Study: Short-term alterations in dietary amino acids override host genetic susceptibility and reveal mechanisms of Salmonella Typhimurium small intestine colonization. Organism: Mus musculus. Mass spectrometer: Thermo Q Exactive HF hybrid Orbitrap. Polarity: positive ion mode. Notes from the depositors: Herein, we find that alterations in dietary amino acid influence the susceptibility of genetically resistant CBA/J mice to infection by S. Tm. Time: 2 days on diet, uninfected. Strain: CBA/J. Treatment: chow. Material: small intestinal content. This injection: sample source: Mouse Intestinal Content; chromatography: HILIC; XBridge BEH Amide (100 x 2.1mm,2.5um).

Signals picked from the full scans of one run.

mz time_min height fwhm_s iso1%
74.096 0.49 3.5e6 1 -
74.096 0.53 3.6e6 1 -
102.128 0.53 6.1e5 5 -
116.071 0.53 3.8e5 2 -
107.967 0.54 4.5e5 3 -
74.096 0.55 3.5e6 2 -
74.096 0.57 3.5e6 3 -
107.967 0.57 4.3e5 1 -
74.096 0.58 3.5e6 1 -
107.967 0.60 4.4e5 2 -
92.037 0.63 6.6e5 6 -
92.037 0.64 6.5e5 2 -
116.071 0.67 3.8e5 3 -
92.037 0.67 6.4e5 2 -
92.037 0.71 6.7e5 2 -
102.128 0.72 6.0e5 6 -
116.071 0.73 3.8e5 6 -
74.096 0.74 3.5e6 3 -
74.096 0.75 3.4e6 2 -
74.096 0.78 3.4e6 1 -
74.096 0.78 3.5e6 2 -
92.037 0.81 6.6e5 1 -
74.096 0.81 3.5e6 1 -
102.128 0.81 5.9e5 2 -
74.096 0.83 3.4e6 1 -
107.967 0.83 4.5e5 7 -
74.096 0.84 3.5e6 2 -
107.967 0.86 4.5e5 1 -
92.037 0.86 7.1e5 1 -
74.096 0.87 3.5e6 3 5
107.967 0.89 4.7e5 4 -
74.096 0.90 3.5e6 3 -
92.037 0.94 6.7e5 7 -
74.096 0.94 3.4e6 1 -
107.967 0.96 4.6e5 2 -
74.096 0.98 3.5e6 3 -
102.128 0.99 6.0e5 9 -
107.967 1.00 4.5e5 2 -
116.071 1.00 3.8e5 10 -
107.967 1.02 4.5e5 3 -
102.128 1.03 5.7e5 1 -
74.096 1.03 3.5e6 3 -
74.096 1.08 3.4e6 3 -
74.096 1.09 3.3e6 1 -
74.096 1.10 3.4e6 2 -
74.096 1.11 3.5e6 1 -
102.128 1.13 5.9e5 8 -
107.967 1.13 4.5e5 4 -
92.037 1.14 6.6e5 2 -
74.096 1.18 3.3e6 2 -
74.096 1.21 3.5e6 16 -
102.128 1.23 6.0e5 23 -
406.243 1.24 1.3e6 5 20
480.280 1.24 5.1e5 7 -
448.290 1.24 4.8e5 5 -
403.233 1.24 1.1e6 5 20
390.248 1.24 6.8e5 6 19
269.081 1.25 2.4e6 4 18
452.249 1.25 1.8e6 5 22
464.285 1.25 5.0e5 7 22
490.265 1.27 4.6e5 5 -
436.254 1.27 1.9e6 6 20
304.175 1.27 1.2e6 6 -
492.280 1.27 9.9e5 6 -
350.217 1.27 9.9e5 5 -
295.227 1.27 9.2e5 6 -
248.149 1.27 7.1e5 5 -
508.275 1.27 6.8e5 6 -
554.176 1.27 6.6e5 4 37
420.223 1.27 6.2e5 6 22
478.265 1.27 5.7e5 6 -
564.301 1.27 4.7e5 6 -
566.317 1.27 4.5e5 7 -
316.175 1.27 4.4e5 8 -
548.306 1.27 3.9e5 6 41
322.186 1.28 3.4e6 4 -
420.259 1.28 1.2e6 6 21
364.196 1.28 1.2e6 5 -
346.222 1.28 1.0e6 6 -
288.180 1.28 9.0e5 4 -
418.243 1.28 8.0e5 7 23
404.228 1.28 7.4e5 7 20
494.296 1.28 7.1e5 6 32
367.284 1.28 6.7e5 5 30
510.291 1.28 6.4e5 6 27
302.196 1.28 5.8e5 7 -
550.322 1.28 5.4e5 5 -
330.264 1.28 4.6e5 4 -
360.238 1.28 4.3e5 7 -
434.275 1.28 4.0e5 8 -
448.254 1.28 1.2e6 6 -
434.238 1.28 1.0e6 8 22
390.212 1.28 8.3e5 7 -
476.285 1.28 6.9e5 7 -
374.217 1.28 6.7e5 6 -
360.201 1.28 6.4e5 7 -
289.274 1.28 3.5e6 4 17
306.300 1.28 3.5e6 4 -
408.223 1.28 2.0e6 5 20
337.235 1.28 1.5e6 3 24
396.223 1.28 7.5e5 5 -
121.101 1.28 6.9e5 11 -
339.053 1.28 6.6e5 4 -
195.138 1.28 6.3e5 6 -
319.194 1.28 5.9e5 5 -
450.233 1.28 5.9e5 6 -
462.269 1.28 5.7e5 8 -
408.259 1.28 4.3e5 7 -
336.311 1.28 3.9e5 5 -
105.070 1.28 3.8e5 5 -
504.280 1.28 3.8e5 7 -
333.300 1.29 1.2e6 4 20
359.290 1.29 1.1e6 5 20
376.196 1.29 8.4e5 7 -
454.264 1.29 5.8e5 6 -
323.189 1.29 5.0e5 4 -
332.170 1.29 4.4e5 9 -
478.301 1.29 3.9e5 7 -
246.134 1.29 3.7e5 4 -
306.191 1.29 1.7e6 5 -
99.044 1.29 1.1e6 8 -
155.107 1.29 8.6e5 7 -
464.249 1.29 7.6e5 7 -
137.096 1.29 7.6e5 10 -
432.238 1.29 7.2e5 5 42
506.296 1.29 6.3e5 7 28
522.291 1.29 6.0e5 7 -
209.154 1.29 6.0e5 5 -
158.154 1.29 5.0e5 4 -
520.275 1.29 4.2e5 6 -
446.238 1.29 3.9e5 6 -
332.279 1.30 2.7e6 4 18
387.180 1.30 2.1e6 4 20
109.101 1.30 1.6e6 5 -
111.080 1.30 1.5e6 6 -
113.060 1.30 1.1e6 7 -
198.185 1.30 9.3e5 4 -
466.265 1.30 8.2e5 6 29
307.303 1.30 6.1e5 4 -
179.143 1.30 5.1e5 5 -
118.065 1.30 4.4e5 6 -
139.112 1.30 4.2e5 11 -
283.154 1.30 4.2e5 6 -
223.169 1.30 4.1e5 5 -
404.264 1.30 4.1e5 8 -
404.207 1.30 2.8e6 4 30
360.311 1.30 2.7e6 5 23
97.065 1.30 2.2e6 11 -
380.228 1.30 2.1e6 6 19
392.228 1.30 2.1e6 6 21
261.221 1.30 1.9e6 4 20
95.086 1.30 1.5e6 7 -
348.202 1.30 1.2e6 6 14
123.117 1.30 8.6e5 5 -
432.259 1.30 6.9e5 7 -
394.353 1.30 6.1e5 4 31
141.091 1.30 5.9e5 12 -
422.238 1.30 5.5e5 9 26
81.070 1.30 5.3e5 5 -
313.237 1.30 4.6e5 12 -
354.336 1.30 4.3e5 4 -
482.259 1.30 4.1e5 4 -
311.185 1.30 4.0e5 8 -
228.196 1.31 2.7e6 6 -
593.276 1.31 1.1e6 4 37
364.233 1.31 1.1e6 7 20
255.159 1.31 6.6e5 6 -
367.012 1.31 6.0e5 5 -
609.271 1.31 4.9e5 5 -
179.107 1.31 4.9e5 10 -
295.190 1.31 4.7e5 6 -
125.096 1.31 4.3e5 6 -
244.154 1.31 4.2e5 5 -
135.117 1.31 4.1e5 6 -
356.279 1.31 8.7e5 4 24
153.091 1.31 6.7e5 8 -
171.102 1.31 5.7e5 7 -
167.107 1.31 5.0e5 7 -
290.196 1.31 4.5e5 6 -
286.079 1.31 1.3e6 5 -
101.060 1.31 6.3e5 12 -
157.086 1.31 5.3e5 7 -
332.207 1.31 5.0e5 9 -
139.075 1.31 4.9e5 13 -
341.196 1.31 3.8e5 9 -
323.058 1.32 6.4e5 4 -
155.118 1.32 4.8e5 4 -
394.207 1.32 3.9e5 9 -
229.143 1.32 3.9e5 6 -
376.233 1.32 1.1e6 7 17
229.199 1.32 4.0e5 5 -
197.154 1.32 4.0e5 6 -
368.043 1.33 1.1e6 4 -
320.207 1.33 7.5e5 8 -
340.085 1.33 5.0e5 4 -
438.270 1.33 4.3e5 6 -
310.222 1.33 4.0e5 4 -
450.269 1.33 8.0e5 8 -
293.196 1.33 5.4e5 4 -
320.170 1.33 5.2e5 9 -
346.186 1.33 4.4e5 8 -
267.159 1.33 4.1e5 10 -
277.216 1.33 3.9e5 8 -
274.165 1.34 1.2e6 4 14
211.133 1.34 8.3e5 8 17
246.170 1.34 6.3e5 4 -
272.149 1.34 5.5e5 4 -
213.112 1.34 4.6e5 7 -
260.149 1.34 9.5e5 5 -
232.133 1.34 8.4e5 4 16
535.270 1.35 2.6e6 4 37
349.273 1.35 7.5e5 4 -
647.509 1.35 7.0e5 4 39
271.227 1.35 4.3e5 5 -
227.201 1.36 5.2e5 6 -
253.216 1.36 4.8e5 4 -
350.181 1.36 4.0e5 7 -
585.271 1.36 6.7e5 6 -
563.265 1.37 1.1e6 5 39
326.378 1.37 9.8e5 4 -
255.123 1.37 6.5e5 4 -
109.065 1.37 4.8e5 12 -
584.263 1.37 4.0e5 7 -
197.117 1.38 3.9e5 10 -
123.080 1.38 2.6e6 12 9
169.086 1.38 1.9e6 7 10
171.149 1.38 1.8e6 4 13
215.128 1.38 6.2e5 7 -
204.123 1.38 5.5e5 4 -
352.196 1.38 5.1e5 7 -
278.160 1.38 2.5e6 4 13
133.086 1.38 4.7e5 4 -
252.217 1.39 6.2e5 3 -
181.122 1.39 4.6e5 12 -
593.333 1.39 2.3e6 4 34
151.097 1.39 1.1e6 4 9
115.075 1.39 1.0e6 10 -
410.238 1.39 4.0e5 12 -
243.123 1.39 3.8e5 5 -
89.060 1.39 3.8e5 4 -
245.211 1.39 3.7e5 5 -
138.055 1.40 1.0e6 4 -
332.331 1.40 6.9e5 4 25
337.205 1.40 3.8e5 5 -
292.175 1.40 6.6e5 6 -
324.202 1.40 6.5e5 6 -
350.290 1.40 4.3e5 4 23
249.170 1.40 4.1e5 4 -
92.037 1.41 7.8e5 25 -
460.244 1.41 7.6e5 4 26
355.245 1.41 7.3e5 4 -
348.274 1.41 7.3e5 4 -
304.300 1.41 7.2e5 4 22
199.169 1.41 4.9e5 9 -
378.321 1.41 3.9e5 4 -
336.201 1.41 2.3e6 5 -
347.243 1.41 1.3e6 4 21
262.165 1.41 1.2e6 5 14
227.128 1.41 1.0e6 5 16
212.165 1.41 7.4e5 4 12
331.248 1.41 7.1e5 5 -
245.138 1.41 6.6e5 4 -
230.175 1.41 6.4e5 4 -
412.244 1.41 6.1e5 4 21
309.227 1.42 2.1e6 4 18
326.254 1.42 8.3e5 4 17
364.269 1.42 8.2e5 4 19
338.342 1.42 7.7e5 5 26
329.186 1.42 5.0e5 4 -
183.102 1.43 1.2e6 6 10
235.169 1.43 9.1e5 4 22
222.076 1.43 3.8e5 4 -
545.333 1.44 7.9e5 4 28
411.191 1.45 1.8e6 4 26
361.314 1.45 9.8e5 4 23
198.149 1.45 6.0e5 4 -
357.004 1.45 4.1e5 4 -
946.528 1.45 1.1e6 4 55
655.276 1.45 4.7e5 4 43
354.337 1.46 5.2e5 4 25
295.212 1.46 5.8e5 4 15
365.033 1.46 5.5e5 4 -
436.037 1.47 4.6e5 4 16
116.071 1.48 4.9e5 27 -
362.305 1.48 4.0e5 4 28
563.290 1.48 8.2e5 6 26
217.180 1.49 3.8e5 5 -
379.169 1.49 8.1e5 5 22
216.138 1.49 7.1e5 4 15
394.226 1.49 6.5e5 4 22
496.363 1.49 5.1e5 5 31
214.253 1.50 1.0e6 3 15
356.352 1.50 1.6e6 4 24
320.295 1.50 4.0e5 4 26
181.026 1.51 5.6e5 2 -
237.170 1.51 1.6e6 3 12
475.123 1.51 6.6e5 4 -
264.054 1.52 1.1e6 3 -
334.274 1.52 4.8e5 4 -
370.331 1.52 5.6e5 4 -
193.144 1.52 5.1e5 3 -
299.160 1.52 7.1e5 5 -
251.164 1.52 3.9e5 4 -
165.091 1.53 4.4e5 5 -
466.316 1.53 2.0e6 4 -
309.206 1.53 1.6e6 5 16
410.290 1.53 7.7e5 4 -
327.216 1.53 7.0e5 4 -
373.274 1.53 5.6e5 4 -
234.134 1.53 4.7e5 3 -
532.330 1.53 4.4e5 4 -
280.118 1.53 4.4e5 4 -
358.295 1.53 3.9e5 4 -
291.195 1.54 8.8e5 4 -
581.286 1.54 8.1e5 3 36
91.055 1.54 5.6e5 7 -
223.154 1.54 5.4e5 5 -
375.329 1.54 5.2e5 4 -
288.290 1.54 4.0e5 4 -
534.346 1.54 3.0e6 3 29
562.341 1.54 1.9e6 3 32
498.379 1.54 1.7e6 3 -
430.316 1.54 1.7e6 4 -
362.253 1.54 1.5e6 4 23
482.347 1.54 1.4e6 4 -
598.432 1.54 1.3e6 3 34
358.368 1.54 1.3e6 4 24
428.301 1.54 1.1e6 4 -
436.378 1.54 1.1e6 3 31
346.292 1.54 8.4e5 4 -
530.314 1.54 8.0e5 4 39
480.332 1.54 6.6e5 5 -
336.253 1.54 5.8e5 4 -
546.309 1.54 5.8e5 7 -
170.118 1.54 5.8e5 3 -
414.321 1.54 5.5e5 3 -
528.192 1.54 5.2e5 3 -
585.357 1.54 5.2e5 4 54
354.173 1.54 5.1e5 4 -
105.070 1.54 4.2e5 7 -
580.278 1.54 4.0e5 3 -
594.400 1.55 3.3e6 4 39
548.325 1.55 3.3e6 3 29
575.336 1.55 3.2e6 4 36
86.823 1.55 2.5e6 4 -
348.296 1.55 1.8e6 3 -
480.278 1.55 1.7e6 6 -
86.824 1.55 1.3e6 4 -
517.321 1.55 1.3e6 2 -
489.139 1.55 1.2e6 4 -
470.384 1.55 1.0e6 3 39
458.347 1.55 9.4e5 3 -
412.306 1.55 9.4e5 4 35
377.209 1.55 9.3e5 3 35
348.943 1.55 8.7e5 4 -
518.324 1.55 8.4e5 2 -
345.665 1.55 8.2e5 4 36
344.280 1.55 8.2e5 3 -
442.352 1.55 7.8e5 4 32
171.138 1.55 7.6e5 4 -
546.346 1.55 7.0e5 2 -
572.343 1.55 6.7e5 4 -
454.293 1.55 6.4e5 3 -
372.347 1.55 5.6e5 3 -
648.374 1.55 5.6e5 4 38
416.228 1.55 5.5e5 3 -
382.259 1.55 5.4e5 3 -
285.206 1.55 5.3e5 4 -
379.224 1.55 5.0e5 4 -
689.346 1.55 4.9e5 4 -
468.368 1.55 4.9e5 4 -
355.263 1.55 4.9e5 4 -
543.346 1.55 4.8e5 6 -
600.374 1.55 4.7e5 3 -
87.074 1.55 4.6e5 4 -
454.316 1.55 4.5e5 4 -
497.293 1.55 4.2e5 3 -
706.373 1.55 4.1e5 3 -
345.657 1.55 3.8e5 4 -
459.128 1.55 2.7e6 4 32
494.347 1.55 2.1e6 4 35
478.293 1.55 2.0e6 4 33
484.363 1.55 1.7e6 4 34
593.334 1.55 1.6e6 5 30
544.312 1.55 7.9e5 3 -
293.211 1.55 7.4e5 5 -
349.258 1.55 5.1e5 4 -
379.295 1.55 4.8e5 4 -
557.362 1.55 4.2e5 4 53
345.144 1.55 4.0e5 4 -
522.355 1.56 1.1e6 4 27
111.092 1.56 8.0e5 3 -
591.318 1.56 7.3e5 4 40
467.320 1.56 6.5e5 4 -
420.274 1.56 5.8e5 4 -
530.297 1.56 5.4e5 4 -
499.382 1.56 5.3e5 4 -
549.308 1.56 5.0e5 3 29
209.138 1.56 5.0e5 4 -
518.314 1.56 4.6e5 2 43
